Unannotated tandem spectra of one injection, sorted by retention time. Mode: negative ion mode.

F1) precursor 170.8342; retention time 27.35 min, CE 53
157.276 : 100, 142.632 : 90, 106.888 : 92, 95.402 : 89, 78.145 : 85, 76.356 : 81, 74.918 : 86, 74.172 : 95, 67.258 : 73, 66.341 : 70

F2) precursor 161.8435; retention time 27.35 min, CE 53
143.866 : 100, 127.951 : 28, 55.930 : 18

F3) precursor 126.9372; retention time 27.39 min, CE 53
82.947 : 100, 76.619 : 42, 75.868 : 48, 59.849 : 37, 57.362 : 39, 52.580 : 33

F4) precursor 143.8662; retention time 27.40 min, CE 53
143.867 : 100, 137.841 : 83, 108.076 : 67, 75.330 : 68, 57.848 : 76, 51.481 : 62

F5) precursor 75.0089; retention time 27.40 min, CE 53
75.009 : 100, 67.726 : 16, 59.191 : 18, 56.141 : 15

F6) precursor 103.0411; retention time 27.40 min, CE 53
103.041 : 77, 99.016 : 48, 84.865 : 42, 73.030 : 58, 65.036 : 40, 59.014 : 100, 57.034 : 75

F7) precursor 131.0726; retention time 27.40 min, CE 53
85.066 : 100, 79.158 : 61, 73.391 : 60, 66.188 : 56

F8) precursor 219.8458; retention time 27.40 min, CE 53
219.847 : 100, 202.887 : 49, 192.056 : 47, 184.879 : 76, 61.005 : 45

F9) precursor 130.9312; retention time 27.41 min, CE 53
126.740 : 100, 114.861 : 92

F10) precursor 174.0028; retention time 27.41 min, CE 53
123.971 : 25, 62.991 : 23, 61.988 : 100, 51.958 : 24

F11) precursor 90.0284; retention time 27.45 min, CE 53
90.028 : 100, 79.548 : 9, 72.017 : 11, 71.649 : 8, 60.851 : 7

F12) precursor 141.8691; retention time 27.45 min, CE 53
109.329 : 60, 91.976 : 100, 75.907 : 58, 69.570 : 66, 66.857 : 49, 66.139 : 47, 52.702 : 53, 51.343 : 42

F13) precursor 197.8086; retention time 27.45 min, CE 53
197.809 : 32, 162.840 : 100, 160.843 : 32, 91.975 : 29

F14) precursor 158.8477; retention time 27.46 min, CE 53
158.848 : 100, 97.147 : 32, 92.543 : 32, 80.923 : 32, 50.168 : 29

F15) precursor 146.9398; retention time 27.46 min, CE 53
128.096 : 4, 120.608 : 4, 95.419 : 4, 89.025 : 7, 88.594 : 3, 73.768 : 4, 67.644 : 4, 61.988 : 100, 59.746 : 3, 58.680 : 3

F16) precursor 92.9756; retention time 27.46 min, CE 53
74.915 : 70, 65.998 : 82, 65.014 : 100

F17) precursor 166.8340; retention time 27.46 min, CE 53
166.835 : 91, 130.506 : 97, 111.366 : 89, 111.278 : 100, 85.871 : 73, 71.615 : 75, 69.964 : 82, 67.278 : 96, 54.270 : 74

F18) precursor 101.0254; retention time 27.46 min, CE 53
98.614 : 100, 79.540 : 72, 59.935 : 72

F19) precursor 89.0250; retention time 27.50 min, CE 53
89.025 : 100, 87.009 : 2, 71.014 : 3

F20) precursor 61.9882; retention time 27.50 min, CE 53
61.988 : 100

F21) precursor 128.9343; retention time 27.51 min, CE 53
103.216 : 78, 84.944 : 100, 80.068 : 66, 75.640 : 79, 61.986 : 71, 52.786 : 75

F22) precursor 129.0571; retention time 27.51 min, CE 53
118.455 : 88, 93.852 : 72, 86.066 : 70, 84.944 : 100

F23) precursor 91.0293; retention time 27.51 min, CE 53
91.029 : 100, 79.058 : 95, 67.107 : 96

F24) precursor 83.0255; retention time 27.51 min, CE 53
83.026 : 100

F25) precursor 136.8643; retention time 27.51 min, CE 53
136.864 : 100, 111.070 : 34, 93.035 : 67, 90.863 : 31

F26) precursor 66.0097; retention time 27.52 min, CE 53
66.010 : 100, 62.378 : 4, 62.243 : 4, 61.526 : 5, 57.030 : 5, 50.905 : 4

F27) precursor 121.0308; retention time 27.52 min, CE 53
121.031 : 100, 79.905 : 22, 79.889 : 22, 63.889 : 21

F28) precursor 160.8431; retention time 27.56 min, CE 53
160.843 : 100, 139.081 : 4, 107.870 : 4, 79.929 : 3

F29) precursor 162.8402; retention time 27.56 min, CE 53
162.840 : 100, 112.146 : 2, 110.148 : 2, 100.867 : 2

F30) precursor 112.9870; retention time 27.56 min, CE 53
106.381 : 6, 87.682 : 6, 76.434 : 6, 73.884 : 5, 68.996 : 100, 68.181 : 5

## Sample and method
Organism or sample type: Rattus norvegicus
Instrument: Thermo Q Exactive Orbitrap
Material: serum
Health: control (group housed)
Time: 3 weeks treatment
Dose: 15 mg/kg/day
Treatment: fluoxetine
Sample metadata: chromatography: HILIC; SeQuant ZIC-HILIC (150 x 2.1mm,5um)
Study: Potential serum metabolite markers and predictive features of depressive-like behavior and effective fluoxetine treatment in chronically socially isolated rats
